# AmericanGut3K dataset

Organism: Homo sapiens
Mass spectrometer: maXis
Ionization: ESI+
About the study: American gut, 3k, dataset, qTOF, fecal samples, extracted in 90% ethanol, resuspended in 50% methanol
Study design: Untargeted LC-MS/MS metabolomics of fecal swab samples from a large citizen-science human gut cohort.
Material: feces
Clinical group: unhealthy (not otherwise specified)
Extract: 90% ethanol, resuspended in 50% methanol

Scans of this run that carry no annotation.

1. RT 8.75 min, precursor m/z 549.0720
99.0768;37%
115.0717;16%
117.0900;94%
146.1123;25%
175.1322;85%
199.1679;100%
227.2002;88%
228.2115;16%
233.1733;55%
311.2988;51%

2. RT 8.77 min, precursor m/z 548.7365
117.0896;100%
146.1138;16%
171.1373;15%
175.1319;42%
199.1703;36%
200.1754;17%
227.2012;54%
233.1725;28%
255.2319;36%
291.2138;12%

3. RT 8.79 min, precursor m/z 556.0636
117.0888;17%
175.1299;14%
186.1240;14%
215.1465;12%
227.2008;5%
291.2191;5%
300.2313;5%
553.3508;5%
553.4086;100%
554.4133;41%

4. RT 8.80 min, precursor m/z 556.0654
117.0908;100%
124.0885;17%
146.1140;23%
175.1312;40%
186.1261;38%
215.1500;18%
233.1743;24%
244.1618;21%
553.4109;56%
554.4091;53%

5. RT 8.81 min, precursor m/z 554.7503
117.0896;100%
118.0918;21%
146.1149;29%
175.1312;66%
186.1238;23%
215.1467;25%
227.1977;26%
233.1778;38%
244.1691;27%
331.2275;19%

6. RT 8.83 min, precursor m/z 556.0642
81.0304;28%
117.0907;100%
124.0863;25%
175.1314;44%
186.1227;26%
204.1544;22%
215.1429;32%
227.2017;23%
233.1719;31%
291.2196;25%

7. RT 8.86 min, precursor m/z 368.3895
125.1312;5%
171.1360;7%
173.1662;6%
224.1519;6%
238.2569;5%
258.2972;9%
326.2789;5%
349.3228;8%
366.3376;5%
368.3912;100%

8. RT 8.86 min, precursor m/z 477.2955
98.9838;100%
116.9944;10%
253.0438;2%
267.1710;12%
268.1824;3%
435.3581;9%
436.3604;4%

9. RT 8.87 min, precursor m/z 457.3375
81.0315;10%
82.0744;11%
97.1012;9%
135.0808;14%
188.0359;10%
285.2318;8%
289.1510;14%
442.3022;8%
455.3865;10%
457.3416;100%

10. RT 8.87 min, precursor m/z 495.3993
98.8961;5%
98.9834;100%
111.1218;5%
116.9945;7%
126.0338;6%
255.2374;9%
267.1695;18%
435.3577;30%
465.3708;10%
493.5451;7%

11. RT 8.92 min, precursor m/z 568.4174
87.0425;22%
117.0901;100%
146.1124;46%
175.1347;40%
233.1743;28%
282.2776;67%
309.3248;23%
310.3107;75%
565.5671;64%
566.5721;43%

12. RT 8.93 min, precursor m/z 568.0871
117.0906;85%
175.1324;100%
204.1566;17%
227.1996;11%
233.1743;14%
282.2786;40%
299.3050;11%
310.3141;22%
565.5695;68%
566.5673;32%

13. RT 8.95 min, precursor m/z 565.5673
115.0731;24%
117.0898;72%
146.1144;23%
175.1322;54%
233.1771;31%
282.2808;94%
283.2763;22%
310.3112;91%
311.3062;20%
565.5709;100%

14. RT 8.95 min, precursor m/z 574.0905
99.0770;17%
115.0733;17%
117.0907;100%
175.1344;56%
176.1349;21%
186.1228;34%
291.2132;19%
563.3815;18%
571.4294;53%
572.0322;21%

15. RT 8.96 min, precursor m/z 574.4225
81.0296;25%
108.0848;17%
117.0908;100%
175.1325;50%
186.1247;16%
215.1461;22%
233.1756;34%
291.2213;16%
407.2965;25%
571.4186;16%

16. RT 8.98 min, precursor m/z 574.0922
117.0909;100%
166.1312;12%
175.1320;70%
186.1243;36%
198.1326;12%
204.1570;13%
215.1500;21%
233.1743;61%
244.1646;15%
571.4164;14%

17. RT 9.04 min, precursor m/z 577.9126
81.0297;28%
117.0903;100%
175.1344;26%
186.1260;29%
215.1453;32%
227.1997;29%
233.1737;19%
255.2312;21%
575.3802;23%
575.4163;21%

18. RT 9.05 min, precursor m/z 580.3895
87.0457;12%
227.2016;25%
228.2049;16%
244.1720;23%
255.2323;30%
256.2387;12%
273.2148;10%
280.2608;13%
282.2768;13%
580.3863;100%

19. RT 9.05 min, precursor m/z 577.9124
117.0898;100%
157.1219;22%
175.1342;45%
186.1252;31%
204.1563;17%
215.1438;23%
233.1734;27%
273.1887;26%
575.3826;23%
575.4144;19%

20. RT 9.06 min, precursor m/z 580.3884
117.0916;13%
175.1346;11%
215.1450;12%
244.1670;8%
255.2336;19%
283.2585;8%
311.3208;8%
367.1712;7%
578.4016;7%
580.3882;100%

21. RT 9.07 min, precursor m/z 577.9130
81.0305;51%
117.0909;100%
175.1362;24%
215.1517;26%
233.1770;35%
255.2279;25%
313.1973;24%
331.2104;22%
575.3725;37%
575.4160;29%

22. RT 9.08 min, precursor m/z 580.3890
186.1305;16%
199.1687;23%
215.1439;31%
233.1784;17%
256.2415;15%
283.2584;35%
296.2545;15%
313.2839;16%
429.2972;21%
580.3878;100%

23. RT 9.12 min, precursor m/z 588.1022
87.0411;14%
115.0764;17%
117.0905;66%
146.1114;25%
175.1346;100%
204.1485;19%
233.1737;31%
558.0126;17%
585.3882;14%
586.0405;26%

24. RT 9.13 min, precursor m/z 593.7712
81.0313;30%
117.0905;100%
157.1196;24%
175.1348;88%
186.1209;34%
215.1474;25%
233.1743;50%
255.1605;19%
310.3083;30%
311.2900;33%

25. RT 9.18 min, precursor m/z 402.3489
97.1005;9%
136.0516;44%
137.0574;24%
138.0684;15%
139.0782;9%
177.0919;78%
192.1209;12%
263.0736;9%
400.2638;9%
402.3504;100%

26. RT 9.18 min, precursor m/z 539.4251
87.0441;23%
198.9109;16%
199.9085;18%
281.2933;40%
282.2802;100%
283.2811;24%
300.3128;24%
371.1061;17%
537.5411;34%
539.4259;52%

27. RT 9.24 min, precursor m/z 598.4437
81.0296;22%
87.0417;31%
117.0897;100%
175.1331;48%
186.1222;38%
215.1406;20%
227.2021;28%
233.1743;32%
244.1669;26%
331.2173;26%

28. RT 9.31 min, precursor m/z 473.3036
98.9846;100%
140.0619;5%
173.0894;5%
267.1671;13%
339.2337;5%
350.3570;5%
435.3573;15%
436.3767;7%
471.3299;54%
473.3060;14%

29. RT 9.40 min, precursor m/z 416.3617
119.0815;14%
150.0678;14%
151.0760;79%
152.0796;11%
163.0735;11%
177.0970;13%
191.1070;14%
205.1270;40%
414.3033;15%
416.3668;100%

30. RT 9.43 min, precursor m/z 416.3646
123.0805;2%
150.0682;9%
151.0753;71%
152.0807;10%
164.0829;2%
165.0885;3%
177.0907;4%
191.1051;13%
205.1248;7%
416.3654;100%

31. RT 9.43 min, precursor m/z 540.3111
87.0444;35%
267.0136;9%
281.2931;22%
282.2806;100%
299.3032;10%
501.2956;9%
537.5330;34%
538.4325;10%
538.5381;22%
540.3185;10%

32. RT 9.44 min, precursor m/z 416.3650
150.0664;7%
151.0755;52%
152.0820;4%
164.0836;2%
177.0885;10%
191.0707;2%
191.1074;12%
205.1209;7%
265.1679;2%
416.3667;100%

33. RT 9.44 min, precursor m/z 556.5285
124.0872;18%
266.2858;34%
284.2937;35%
285.3000;12%
520.5110;24%
538.5199;86%
539.5241;19%
540.5162;10%
554.4325;23%
556.5339;100%

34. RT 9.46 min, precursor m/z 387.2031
190.8945;8%
205.0895;7%
225.0439;6%
339.3473;9%
341.1913;8%
385.2192;8%
385.2582;17%
385.3057;8%
385.3513;8%
387.1978;100%

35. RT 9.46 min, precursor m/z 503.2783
83.0107;7%
101.0702;9%
245.2397;10%
281.7752;9%
341.1884;11%
386.2979;7%
457.2857;15%
458.2832;10%
501.3666;9%
503.2849;100%

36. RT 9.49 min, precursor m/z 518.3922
84.0448;100%
98.9831;46%
116.9943;19%
179.1763;13%
267.1683;13%
278.2176;12%
344.9754;12%
515.3196;11%
515.3602;54%
516.3569;53%

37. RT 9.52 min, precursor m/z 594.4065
246.2094;25%
309.2735;20%
309.3302;18%
310.3103;67%
311.3199;27%
327.3174;17%
581.8547;20%
591.3620;21%
591.9229;20%
594.4061;100%

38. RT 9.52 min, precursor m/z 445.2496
139.0753;39%
165.0914;80%
182.0862;25%
195.1003;22%
306.9638;22%
341.1918;34%
400.3805;28%
428.3364;28%
443.3028;72%
443.3373;100%

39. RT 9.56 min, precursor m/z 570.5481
205.1469;9%
227.1949;11%
266.2814;20%
284.2971;8%
339.1622;8%
371.2317;7%
534.5254;9%
552.5306;27%
553.5353;16%
570.5491;100%

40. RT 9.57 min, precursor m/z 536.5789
87.0426;21%
171.1228;12%
180.8986;12%
198.9106;12%
224.0728;11%
281.2999;12%
282.2787;100%
283.2788;15%
533.3142;17%
536.5807;63%

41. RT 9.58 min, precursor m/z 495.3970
87.0449;9%
98.9842;100%
116.9953;7%
261.1667;8%
267.1717;25%
374.7650;6%
435.3680;20%
436.3569;10%
457.3375;18%
493.2116;6%

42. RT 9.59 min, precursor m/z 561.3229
124.0841;37%
282.2783;28%
299.1436;9%
310.3069;16%
457.2764;11%
458.2781;8%
515.3179;31%
516.3163;10%
559.3808;100%
561.3243;82%

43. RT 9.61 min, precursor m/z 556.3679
87.0422;28%
124.0863;100%
177.1142;14%
223.1205;13%
229.1657;14%
309.2004;14%
404.3264;12%
553.3453;19%
553.7128;12%
554.4191;30%

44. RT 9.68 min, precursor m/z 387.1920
95.0847;63%
109.1018;85%
196.1032;81%
339.3434;71%
341.1922;100%
343.9938;85%
353.2713;63%
385.2572;54%
385.2888;51%
385.3437;93%

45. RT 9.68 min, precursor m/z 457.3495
95.0827;40%
205.0994;49%
228.1816;51%
230.9924;49%
289.1588;100%
291.1121;51%
331.2665;38%
355.2764;53%
455.1999;44%
455.3568;38%

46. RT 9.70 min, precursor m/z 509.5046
226.2163;9%
253.2660;16%
254.2478;96%
255.2507;16%
271.2735;10%
281.2946;24%
282.2807;92%
283.2794;18%
299.3058;13%
509.5072;100%

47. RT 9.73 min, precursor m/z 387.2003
89.0585;7%
189.0721;8%
283.1505;10%
283.1983;7%
339.3466;7%
341.1864;14%
342.2026;16%
385.2616;21%
385.2955;16%
387.1979;100%

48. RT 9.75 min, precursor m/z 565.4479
281.2968;6%
282.2778;16%
299.3058;7%
309.3270;5%
310.3166;10%
311.3133;7%
401.8867;6%
562.3335;10%
563.3519;10%
565.4446;100%

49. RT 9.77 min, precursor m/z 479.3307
98.9836;100%
116.9921;20%
140.0047;10%
151.1418;7%
181.1258;9%
209.1509;7%
221.1354;7%
267.1743;9%
386.1765;8%
435.3532;23%

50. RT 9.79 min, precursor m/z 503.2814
333.1573;10%
357.1780;9%
393.1662;7%
437.8952;9%
457.2769;17%
458.2389;9%
478.5130;12%
501.3394;11%
501.3694;8%
503.2780;100%

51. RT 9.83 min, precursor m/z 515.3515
84.0458;29%
85.0432;6%
98.9829;18%
396.0576;9%
429.2816;8%
435.3638;11%
513.3327;8%
513.4115;10%
513.4958;11%
515.3561;100%

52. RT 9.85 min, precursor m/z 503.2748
168.0751;5%
202.0270;5%
243.1225;4%
305.2455;5%
331.0382;5%
399.2216;6%
437.1916;6%
457.2684;8%
501.3317;20%
503.2798;100%

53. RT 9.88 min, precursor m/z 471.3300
82.9439;6%
129.0923;6%
133.0863;10%
175.1498;6%
227.2000;5%
303.2308;5%
428.7448;4%
469.2493;4%
469.4219;6%
471.3317;100%

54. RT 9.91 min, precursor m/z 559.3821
87.0452;12%
123.0917;7%
124.0853;17%
183.0583;7%
457.2756;14%
504.3355;6%
515.3137;10%
556.3560;10%
557.4878;7%
559.3798;100%

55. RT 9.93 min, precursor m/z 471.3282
87.0429;7%
91.0625;6%
133.0885;9%
205.1980;7%
379.2608;5%
409.1747;7%
432.0194;5%
468.4171;5%
469.2981;7%
471.3345;100%

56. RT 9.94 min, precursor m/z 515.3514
84.0428;13%
133.0990;5%
155.0134;5%
275.1075;4%
284.2641;5%
284.9898;4%
411.2701;4%
512.4960;5%
513.3311;6%
515.3564;100%

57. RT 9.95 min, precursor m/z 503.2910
117.0888;56%
151.1486;56%
403.2283;63%
411.2671;42%
458.2778;100%
467.0020;38%
500.3697;52%
501.3156;54%
501.3596;63%
501.4338;35%

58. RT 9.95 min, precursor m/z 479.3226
95.0824;11%
98.9829;75%
223.1344;8%
230.0375;8%
267.1281;11%
267.1734;15%
360.2790;9%
420.3501;8%
435.3673;43%
479.3182;100%

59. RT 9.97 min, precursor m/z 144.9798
121.9655;100%
123.9711;5%
131.9591;20%
144.9812;30%

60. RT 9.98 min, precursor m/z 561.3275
98.9793;4%
133.0793;4%
299.3004;7%
423.2583;4%
513.3381;5%
516.3155;4%
558.3806;6%
559.3780;92%
559.5123;14%
561.3242;100%

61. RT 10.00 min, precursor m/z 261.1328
90.9728;7%
190.1599;7%
192.8719;7%
202.1068;6%
205.1718;4%
261.1308;100%

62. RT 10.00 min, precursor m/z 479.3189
98.9833;67%
116.9984;7%
124.9440;6%
225.0440;5%
267.1673;5%
311.1319;18%
435.3628;15%
476.2964;6%
477.2787;8%
479.3246;100%

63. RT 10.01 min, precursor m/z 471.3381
152.1201;7%
161.1308;7%
184.9945;6%
211.1409;9%
249.2172;7%
303.9651;10%
357.1145;7%
363.1635;7%
469.3070;12%
471.3316;100%

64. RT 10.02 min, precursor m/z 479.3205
98.9834;17%
116.9903;8%
172.9947;5%
210.2175;5%
219.1466;7%
267.1706;20%
311.1370;10%
435.3308;6%
436.3656;8%
479.3242;100%

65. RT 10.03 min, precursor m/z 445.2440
163.1492;7%
205.1292;7%
228.2216;6%
275.9277;7%
314.1826;6%
399.2399;24%
443.2474;8%
443.2996;29%
443.3292;34%
445.2392;100%

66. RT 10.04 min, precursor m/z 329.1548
90.9758;12%
158.9594;9%
235.8969;6%
247.8774;7%
270.0988;7%
276.2010;7%
283.1490;10%
295.2263;6%
327.1826;12%
329.1590;100%

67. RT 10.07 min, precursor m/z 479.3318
87.0453;16%
98.9835;100%
124.9362;17%
268.1745;24%
311.1516;17%
312.1346;16%
330.1483;17%
380.8451;16%
447.9647;14%
459.2716;14%

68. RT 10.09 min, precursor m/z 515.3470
81.0727;28%
98.9848;68%
133.0856;38%
151.0746;29%
251.1964;28%
283.2578;31%
447.2919;28%
469.3061;100%
472.9636;32%
513.3458;78%

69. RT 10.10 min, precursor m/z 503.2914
443.0017;3%
454.9889;3%
457.2802;4%
484.4675;3%
500.3579;4%
500.4180;4%
501.3298;3%
501.3599;5%
501.4264;3%
503.2844;100%

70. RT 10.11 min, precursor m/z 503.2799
87.0410;45%
368.9882;49%
399.2107;49%
400.2581;48%
457.2794;63%
458.2910;61%
459.3095;49%
500.3619;58%
501.3417;100%
501.3816;91%

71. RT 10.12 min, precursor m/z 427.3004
90.9778;14%
123.1150;9%
205.1214;6%
239.1542;9%
382.8730;8%
398.7436;7%
425.1218;6%
425.2436;6%
425.3319;9%
427.3057;100%

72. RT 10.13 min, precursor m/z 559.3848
87.0413;8%
127.1478;7%
154.0845;6%
175.1371;6%
515.3083;10%
516.3232;7%
557.2983;11%
557.3827;7%
557.5131;7%
559.3787;100%

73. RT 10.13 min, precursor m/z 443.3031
87.0442;11%
90.9777;21%
162.9972;14%
186.1924;12%
257.1185;13%
265.2139;12%
342.2027;20%
399.2349;32%
440.5047;12%
443.3033;100%

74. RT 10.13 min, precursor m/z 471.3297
123.1152;11%
147.1163;8%
171.1363;7%
231.2144;8%
311.1809;9%
351.4206;8%
468.7870;8%
469.3132;14%
469.3495;12%
471.3313;100%

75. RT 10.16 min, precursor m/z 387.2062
135.1168;7%
147.1198;9%
151.1536;7%
204.1520;8%
341.1921;30%
364.9172;4%
384.8380;7%
385.2584;33%
385.2968;15%
387.2024;100%

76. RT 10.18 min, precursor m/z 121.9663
103.9534;7%
121.9651;100%

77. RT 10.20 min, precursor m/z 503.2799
168.0376;4%
168.0826;4%
233.9767;4%
290.1595;4%
457.2759;7%
458.2980;4%
481.0247;4%
501.2708;6%
501.3492;8%
503.2820;100%

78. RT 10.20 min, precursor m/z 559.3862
87.0442;14%
124.0887;24%
203.1300;26%
355.0741;9%
457.2801;10%
471.3232;9%
515.3225;28%
556.3783;15%
556.8366;9%
559.3842;100%

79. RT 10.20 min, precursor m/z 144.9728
121.9656;100%
123.9632;5%
131.9585;11%

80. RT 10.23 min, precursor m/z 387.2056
89.0560;6%
216.9230;4%
218.0535;5%
221.1162;6%
267.1934;3%
341.2084;5%
354.3395;4%
385.2605;20%
385.2940;8%
387.2003;100%

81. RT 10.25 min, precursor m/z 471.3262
81.0716;9%
83.0865;6%
98.9893;7%
161.1436;9%
171.1369;6%
221.1515;7%
235.1987;6%
369.2516;6%
425.2937;6%
471.3272;100%

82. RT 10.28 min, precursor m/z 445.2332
149.0164;22%
149.0407;37%
163.1499;23%
313.1662;24%
353.2251;26%
390.2112;22%
399.2295;59%
442.5217;22%
443.3026;100%
443.3382;72%

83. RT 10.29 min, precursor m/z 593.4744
118.0923;6%
134.0904;11%
206.1366;8%
285.2079;5%
310.3128;19%
318.2354;5%
425.9822;6%
590.3755;10%
591.3553;8%
593.4705;100%

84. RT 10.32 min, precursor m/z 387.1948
133.0870;3%
209.0840;3%
233.0970;4%
283.1203;6%
285.1485;4%
341.1929;10%
385.2094;4%
385.2560;25%
387.1991;100%

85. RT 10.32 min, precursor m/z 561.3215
263.2563;6%
282.2812;7%
329.1237;4%
346.7205;5%
401.2229;5%
457.2848;8%
503.2822;4%
559.3796;100%
559.5226;27%
561.3232;91%

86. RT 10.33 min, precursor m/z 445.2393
126.9690;5%
133.0871;4%
149.0191;3%
150.9981;4%
207.1322;4%
399.1807;5%
399.2325;7%
443.2943;35%
443.3376;12%
445.2419;100%

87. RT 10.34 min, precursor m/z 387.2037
115.9616;26%
119.0870;47%
216.9240;25%
227.0816;28%
283.1487;55%
304.0137;26%
341.1860;100%
342.1936;31%
385.2527;64%
385.2932;42%

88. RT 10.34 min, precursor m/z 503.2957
125.1349;46%
179.1790;48%
259.0960;36%
370.2426;64%
399.2373;84%
400.2325;59%
457.2113;50%
457.2769;100%
472.2348;50%
501.3046;39%

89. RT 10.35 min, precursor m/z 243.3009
83.0841;16%
85.1016;100%
133.9760;17%
180.9778;17%
183.0221;15%
199.2198;20%

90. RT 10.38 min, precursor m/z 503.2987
127.1446;27%
187.1435;39%
311.2979;25%
413.3224;42%
437.2427;34%
443.4605;28%
457.1996;24%
457.2744;69%
501.3392;100%
501.3852;27%

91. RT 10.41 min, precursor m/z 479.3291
85.1013;7%
98.9834;23%
124.9175;8%
124.9401;14%
165.1012;6%
219.1367;8%
229.1479;8%
435.3683;11%
436.2103;7%
479.3274;100%

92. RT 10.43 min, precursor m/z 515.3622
102.0658;52%
133.0849;69%
169.8339;100%
271.1094;52%
303.1768;55%
336.3306;57%
389.7556;57%
411.2548;60%
467.3473;67%
469.3250;57%

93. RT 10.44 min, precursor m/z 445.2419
113.0006;3%
177.1061;3%
223.1708;3%
262.0620;4%
325.9905;6%
399.2633;3%
443.2019;3%
443.2923;21%
443.3312;17%
445.2420;100%

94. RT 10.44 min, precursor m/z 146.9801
102.0558;3%
122.9637;5%
123.9639;100%
133.9597;14%
146.9781;19%

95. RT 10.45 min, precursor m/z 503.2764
115.9633;6%
199.0013;5%
358.1823;6%
360.1287;7%
417.2398;5%
457.2791;12%
475.2852;5%
500.9985;6%
501.3402;11%
503.2824;100%

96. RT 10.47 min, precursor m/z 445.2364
134.0947;5%
228.0208;7%
243.1611;5%
357.1815;4%
399.2320;7%
428.3990;6%
443.3008;12%
443.3328;20%
443.3875;6%
445.2388;100%

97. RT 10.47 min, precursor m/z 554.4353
85.0989;28%
89.0511;29%
185.0654;31%
203.1288;29%
225.0438;52%
319.1263;28%
538.4237;30%
551.3385;68%
551.6400;100%
554.4352;91%

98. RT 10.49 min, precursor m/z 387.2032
213.1185;5%
283.1110;4%
288.1482;3%
341.2097;6%
348.9896;5%
368.2677;3%
371.2363;3%
384.2859;4%
385.2563;31%
387.1990;100%

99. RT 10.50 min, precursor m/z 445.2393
152.0697;4%
241.1013;6%
311.2888;5%
345.2798;3%
353.2260;4%
399.2345;12%
442.3046;3%
443.2009;4%
443.3226;14%
445.2432;100%

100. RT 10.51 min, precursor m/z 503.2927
374.0638;38%
375.1485;22%
435.2216;28%
457.2777;100%
458.2840;26%
500.3893;43%
500.9819;32%
501.3423;77%
501.3779;49%
501.4086;64%
